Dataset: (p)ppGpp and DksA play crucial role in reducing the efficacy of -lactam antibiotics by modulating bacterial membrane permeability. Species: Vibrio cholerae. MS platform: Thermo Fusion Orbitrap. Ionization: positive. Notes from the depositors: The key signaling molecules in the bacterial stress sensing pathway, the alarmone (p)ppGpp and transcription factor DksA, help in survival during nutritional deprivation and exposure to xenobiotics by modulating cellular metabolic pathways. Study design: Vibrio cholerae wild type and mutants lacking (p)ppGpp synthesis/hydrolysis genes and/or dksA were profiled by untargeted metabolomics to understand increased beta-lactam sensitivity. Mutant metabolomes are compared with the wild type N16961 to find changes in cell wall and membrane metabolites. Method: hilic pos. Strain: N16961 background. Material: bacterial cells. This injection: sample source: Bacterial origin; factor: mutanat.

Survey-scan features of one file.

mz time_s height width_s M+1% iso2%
393.286 11 1.0e5 9 - -
492.324 52 1.0e6 7 32 5
603.404 52 6.7e5 5 35 -
417.126 52 4.0e5 5 - -
475.297 52 3.4e5 7 30 -
533.350 52 2.8e5 5 - -
513.253 52 1.2e5 5 - -
401.152 52 9.6e4 5 - -
504.324 54 4.5e6 7 30 5
545.351 54 1.4e6 7 33 -
678.507 54 5.8e5 7 40 10
532.355 54 5.6e5 5 - -
525.253 54 5.0e5 5 31 -
704.523 54 4.3e5 7 42 -
676.491 54 2.8e5 5 41 -
487.297 54 2.8e5 7 30 -
336.311 54 1.9e5 7 17 -
403.111 54 1.8e5 5 - -
416.268 54 1.6e5 5 - -
460.294 54 1.6e5 7 - -
380.337 54 9.1e4 7 23 -
785.473 56 5.2e5 9 44 8
738.528 58 1.2e7 9 43 11
764.544 58 6.4e6 7 45 11
549.488 58 4.0e6 9 39 7
736.513 58 3.9e6 9 43 -
575.504 58 1.8e6 9 41 5
547.472 58 1.2e6 9 40 -
721.502 58 1.1e6 7 40 9
759.457 58 7.6e5 9 41 9
747.517 58 4.7e5 7 43 -
719.486 58 3.4e5 7 42 -
792.575 58 3.3e5 7 47 10
757.442 58 2.4e5 9 39 -
577.520 58 1.7e5 9 45 -
778.559 58 1.3e5 7 - -
779.555 58 1.3e5 7 - -
711.496 59 8.7e5 7 - -
712.513 59 7.4e5 9 38 9
710.497 59 7.0e5 7 - -
523.472 59 3.1e5 7 39 -
521.457 59 2.6e5 7 37 -
684.482 59 8.6e4 7 40 -
670.468 61 5.7e6 7 45 10
698.499 61 1.6e6 5 46 -
691.397 61 1.0e6 7 45 -
716.401 61 7.0e5 7 49 -
531.274 61 3.7e5 5 37 -
642.437 61 2.7e5 7 - -
719.428 61 2.4e5 7 - -
653.441 61 2.1e5 7 - -
434.312 63 9.4e5 7 - -
512.504 63 6.6e5 7 - -
485.290 63 6.1e5 5 - -
540.535 63 3.7e5 7 37 -
484.472 63 2.5e5 5 - -
759.183 63 1.6e5 7 43 -
550.446 63 1.4e5 5 - -
456.441 63 1.3e5 5 - -
568.566 63 1.1e5 7 - -
662.476 63 1.1e5 7 - -
583.377 63 1.0e5 5 70 -
408.368 63 9.3e4 11 - -
393.286 65 1.1e7 7 22 3
414.216 65 3.4e6 7 - -
376.260 65 2.0e6 7 23 -
452.394 65 1.0e5 11 - -
496.420 65 1.0e5 12 30 -
446.253 65 8.1e4 9 - -
437.193 66 5.4e5 9 24 -
372.347 66 1.2e5 7 - -
828.420 66 1.2e5 7 - -
540.446 66 9.2e4 7 - -
468.390 66 8.0e4 7 - -
432.238 68 7.7e7 9 27 4
415.212 68 5.1e7 9 26 4
453.167 68 1.5e7 11 27 6
846.442 68 6.0e6 7 52 15
119.086 68 1.7e6 7 10 -
281.138 68 1.5e6 9 16 -
295.118 68 8.0e5 9 15 -
397.201 68 7.8e5 9 25 -
135.080 68 5.0e5 7 11 -
344.316 68 1.6e5 7 17 -
105.898 68 9.2e4 7 - -
434.636 68 8.1e4 7 - -
277.107 68 8.1e4 7 - -
867.371 70 2.6e6 7 52 16
272.258 70 3.0e5 7 18 -
488.301 70 2.0e5 11 30 -
244.227 70 1.4e5 5 - -
526.361 70 9.9e4 9 65 -
316.285 70 9.7e4 7 - -
422.348 70 8.2e4 7 - -
473.265 72 5.4e6 11 29 4
460.269 72 1.7e6 9 28 4
493.292 72 4.4e5 7 - -
311.258 72 2.4e5 7 22 -
506.275 72 1.8e5 7 - -
549.259 72 1.5e5 5 - -
448.233 72 1.1e5 7 - -
339.289 72 1.0e5 7 - -
527.204 72 9.8e4 5 - -
485.287 73 1.4e6 7 24 4
467.277 73 1.0e6 7 24 -
384.772 73 5.9e5 7 44 -
511.303 73 5.5e5 7 25 -
483.272 73 3.9e5 7 24 -
523.243 73 3.7e5 7 23 -
449.266 73 3.3e5 7 25 -
465.261 73 2.5e5 7 29 -
313.274 73 2.0e5 7 19 -
521.228 73 1.1e5 7 - -
469.162 73 8.4e4 7 - -
316.212 75 8.0e5 7 17 -
845.529 75 1.7e5 7 - -
501.353 75 1.4e5 7 - -
383.264 77 2.2e5 7 - -
529.385 77 1.5e5 7 - -
567.341 77 1.4e5 7 - -
690.507 79 5.3e6 9 39 9
716.523 79 3.7e6 7 43 7
726.447 79 2.8e5 7 42 -
728.463 79 2.6e5 7 45 -
744.554 79 1.7e5 7 - -
196.097 79 1.3e5 5 - -
730.538 79 9.8e4 7 - -
290.269 81 5.6e6 7 - -
688.491 81 4.8e6 7 42 -
485.359 81 1.0e6 7 29 4
662.476 81 1.0e6 7 42 -
243.183 81 8.0e5 7 28 -
660.460 81 3.2e5 7 39 -
664.493 81 2.6e5 7 39 -
521.335 81 2.6e5 7 27 33
351.249 81 2.5e5 7 - -
344.316 81 1.7e5 11 - -
328.259 81 1.7e5 5 - -
399.358 81 1.4e5 5 - -
758.497 81 1.3e5 7 - -
704.486 81 1.1e5 5 - -
706.502 81 8.8e4 7 - -
274.274 82 3.6e7 7 17 1
454.293 82 1.6e7 7 24 3
302.306 82 1.3e7 7 19 84
480.309 82 1.2e7 7 26 3
452.277 82 1.1e7 7 - -
318.300 82 5.1e6 7 19 2
330.337 82 4.3e6 7 - -
332.331 82 2.0e6 5 24 -
346.332 82 1.9e6 7 22 -
426.261 82 1.3e6 7 22 -
374.363 82 1.1e6 9 24 -
356.352 82 1.0e6 7 25 -
492.249 82 7.4e5 5 19 7
364.261 82 5.7e5 5 - -
518.264 82 5.3e5 5 21 -
490.233 82 5.0e5 5 22 -
304.248 82 4.9e5 7 - -
494.324 82 3.8e5 5 26 -
482.324 82 3.8e5 5 - -
358.368 82 3.5e5 7 - -
306.264 82 3.0e5 7 14 -
256.300 82 2.6e5 5 - -
371.327 82 2.0e5 7 - -
337.105 82 1.6e5 7 - -
286.310 82 1.5e5 5 - -
288.290 82 1.5e5 7 - -
400.379 82 1.5e5 5 - -
356.256 82 1.4e5 5 - -
258.279 82 1.4e5 5 - -
362.327 82 1.4e5 7 - -
335.254 82 1.4e5 5 - -
313.274 82 1.3e5 7 - -
316.321 82 1.2e5 7 - -
424.246 82 1.2e5 5 - -
393.240 82 1.1e5 9 20 -
334.295 82 1.1e5 7 - -
388.254 82 1.1e5 5 - -
432.280 82 9.7e4 5 - -
476.307 82 9.4e4 5 - -
581.240 82 9.2e4 5 - -
288.253 82 8.9e4 11 23 -
476.275 82 8.9e4 11 - -
372.347 82 8.6e4 9 - -
520.333 82 8.6e4 5 - -
344.228 82 8.0e4 7 - -
230.248 84 1.8e5 7 - -
530.205 84 9.2e4 7 - -
340.260 86 2.9e6 16 19 2
453.344 86 1.4e6 14 24 3
227.175 87 2.4e6 16 13 -
285.229 87 1.0e6 11 15 -
378.215 87 7.2e5 12 20 7
265.131 87 6.6e5 12 13 7
398.313 87 5.4e5 12 20 2
491.299 87 4.2e5 11 26 7
566.428 87 3.0e5 12 32 7
511.397 87 1.7e5 9 31 -
470.370 87 1.5e5 14 22 -
362.241 87 1.3e5 11 16 -
385.317 87 1.1e5 19 24 -
475.326 87 8.3e4 9 24 -
604.384 87 8.2e4 9 37 -
245.186 89 1.4e5 16 11 -
298.097 91 5.9e5 23 11 5
164.093 91 1.3e5 14 10 -
296.136 93 1.5e6 21 13 -
123.055 93 1.2e5 14 - -
114.893 93 9.3e4 20 - -
136.940 95 1.5e5 30 - -
112.896 98 2.8e5 20 - -
356.352 100 2.0e5 9 - -
358.368 100 8.0e4 9 26 -
330.337 102 1.2e6 11 22 2
79.021 102 4.0e5 16 2 5
374.363 102 1.6e5 9 24 -
346.332 103 2.9e5 11 24 -
192.159 103 1.4e5 19 10 -
754.926 103 1.1e5 11 - -
756.923 103 9.6e4 9 - -
752.929 103 8.8e4 7 - -
302.306 105 3.8e6 9 20 2
274.274 107 1.5e7 11 17 1
318.300 107 1.2e6 11 20 2
311.099 109 3.2e5 25 15 -
168.066 111 2.2e5 12 10 -
246.243 114 2.8e6 12 16 1
176.092 114 8.4e4 16 - -
733.996 118 3.2e5 35 - -
731.999 118 2.6e5 35 - -
730.002 119 1.3e5 35 - -
262.238 121 1.3e5 16 16 -
480.309 123 5.3e5 12 25 3
393.286 123 4.2e5 7 22 -
735.993 123 2.8e5 35 - -
737.990 123 1.6e5 35 - -
218.212 125 1.5e6 21 13 1
454.293 125 8.2e5 12 23 3
452.277 125 3.8e5 19 25 -
338.050 130 4.3e5 23 - -
285.047 130 4.1e5 21 - -
707.076 130 3.9e5 21 7 -
340.047 130 3.7e5 23 - -
283.050 130 2.6e5 23 - -
287.044 130 2.5e5 23 - -
554.057 130 2.3e5 19 53 41
336.053 130 2.3e5 21 - -
177.044 130 1.9e5 23 - -
179.041 130 1.9e5 23 - -
446.054 130 1.6e5 21 16 61
499.057 130 1.6e5 21 - -
342.044 130 1.5e5 21 - -
444.057 130 1.4e5 21 25 -
550.063 130 1.2e5 19 - -
873.075 130 1.0e5 21 - -
289.041 130 8.6e4 21 - -
713.067 132 3.6e6 23 8 80
711.070 132 3.1e6 23 8 -
717.061 132 1.7e6 23 6 41
709.073 132 1.6e6 23 7 -
552.060 132 2.8e5 21 - -
553.059 132 2.4e5 19 - -
721.055 132 2.3e5 21 5 23
716.061 132 2.0e5 21 - -
391.054 132 1.6e5 21 - -
551.062 132 1.6e5 19 - -
393.051 132 1.5e5 21 - -
497.060 132 1.3e5 21 12 -
501.054 132 1.2e5 21 7 50
874.074 132 1.0e5 21 82 70
605.064 132 9.5e4 21 55 108
872.076 132 8.7e4 21 - -
244.264 137 1.8e5 9 16 -
362.759 137 1.3e5 7 48 -
130.086 137 1.2e5 11 - -
754.926 137 9.8e4 7 - -
752.929 137 8.4e4 7 - -
756.923 137 8.4e4 7 - -
231.170 139 5.3e5 9 11 -
252.109 139 1.6e5 12 12 -
124.039 142 9.6e6 11 6 -
112.896 142 3.0e5 39 - -
80.050 142 1.5e5 297 - -
114.893 142 1.0e5 37 - -
282.120 144 1.2e5 16 14 -
332.331 146 2.1e6 9 26 3
136.062 146 8.8e5 14 5 -
290.269 146 1.9e5 14 15 -
272.100 149 2.5e5 12 11 -
364.065 151 3.2e5 28 15 8
195.099 151 9.9e4 21 8 -
137.046 153 1.3e7 19 5 -
175.002 153 4.5e6 19 6 8
273.084 153 5.0e5 17 11 -
453.167 153 2.0e5 23 24 6
473.265 153 1.7e5 26 33 -
304.300 155 1.5e7 9 22 2
311.040 155 3.1e5 17 11 9
212.958 155 2.1e5 17 - -
138.043 155 1.8e5 19 - -
182.104 155 9.1e4 23 10 -
295.066 155 8.5e4 17 - -
159.028 156 3.3e5 21 7 -
356.965 156 1.2e5 21 12 46
326.110 162 7.6e5 28 14 -
217.155 165 1.3e5 9 12 -
404.143 165 1.0e5 18 17 -
268.104 169 3.1e6 18 11 1
288.192 169 1.5e5 9 14 -
286.310 169 1.3e5 9 19 -
302.305 169 1.2e5 9 18 -
246.206 169 1.1e5 14 13 -
291.049 170 6.4e5 21 11 8
166.072 170 9.9e4 19 5 -
256.300 172 7.5e5 9 17 1
314.064 174 7.0e6 7 12 7
276.108 174 6.8e6 7 12 1
589.164 174 2.5e6 7 25 4
573.190 174 1.2e6 7 24 4
334.161 174 9.4e5 11 14 1
321.166 174 7.7e5 11 14 -
298.090 174 6.5e5 11 12 -
551.208 174 3.8e5 7 24 -
352.020 174 3.7e5 11 11 15
186.076 174 2.2e5 7 9 -
138.055 174 1.2e5 7 - -
627.120 174 1.2e5 7 23 -
336.046 174 1.1e5 11 11 -
425.952 174 1.1e5 11 12 54
302.196 183 8.9e6 7 16 1
258.279 183 1.0e6 9 17 1
220.118 183 6.8e5 7 11 -
233.150 183 3.4e5 7 12 -
258.170 183 1.7e5 7 - -
369.322 184 1.0e5 9 20 -
290.171 186 3.7e5 7 15 -
274.274 186 2.7e5 7 17 -
219.134 186 2.6e5 7 - -
487.287 186 1.4e5 7 - -
328.127 186 9.7e4 7 - -
203.139 186 9.4e4 11 - -
345.213 186 8.8e4 9 17 -
263.139 186 8.1e4 9 - -
223.094 188 7.8e6 16 9 -
139.050 188 7.7e5 7 6 -
259.165 188 1.3e5 7 - -
113.048 188 1.3e5 16 6 -
377.146 188 9.0e4 25 20 -
112.051 190 1.1e7 16 0 -
230.248 190 5.9e6 5 16 -
113.054 190 4.3e5 18 2 -
341.291 190 4.3e5 5 - -
224.091 190 1.7e5 18 10 -
200.237 190 8.3e4 7 - -
150.007 191 8.9e5 19 5 9
261.050 191 1.9e5 16 10 8
186.222 191 1.4e5 7 21 -
74.097 191 1.0e5 125 - -
202.217 193 5.9e5 7 - -
288.253 193 5.5e5 7 - -
244.227 193 2.0e5 5 - -
174.185 193 1.9e5 5 - -
134.033 193 1.4e5 19 6 -
130.159 193 8.8e4 7 - -
245.076 193 8.1e4 11 - -
221.170 197 5.0e5 9 26 -
441.332 197 2.7e5 9 27 3
380.131 200 5.2e5 9 15 -
74.060 200 8.8e4 9 - -
380.976 202 1.2e5 30 10 39
314.146 204 1.0e5 25 - -
285.083 209 1.5e5 25 - -
227.043 209 8.3e4 14 - -
202.180 211 2.0e7 10 11 1
137.046 211 9.9e6 23 5 -
269.088 211 6.3e6 23 12 1
575.125 211 1.6e6 23 23 6
291.070 211 5.0e5 26 - -
267.072 211 3.3e5 23 11 -
559.151 211 2.3e5 23 24 -
439.330 211 2.2e5 7 23 28
138.043 211 1.4e5 23 7 -
613.080 211 1.3e5 24 26 14
345.000 211 1.1e5 30 11 17
308.041 211 1.0e5 26 - -
917.138 211 9.9e4 23 43 49
270.085 211 9.0e4 23 10 -
162.076 211 8.0e4 10 - -
307.044 212 7.2e6 26 12 7
305.028 212 2.1e5 25 13 -
649.057 212 9.8e4 24 - -
246.243 212 8.9e4 12 16 -
537.169 214 2.6e6 21 22 4
327.141 218 7.2e5 23 12 1
420.138 223 2.9e5 11 15 -
458.093 223 2.0e5 11 14 7
302.196 228 2.2e6 11 15 1
152.057 232 3.1e6 19 6 -
227.968 232 1.1e5 18 5 16
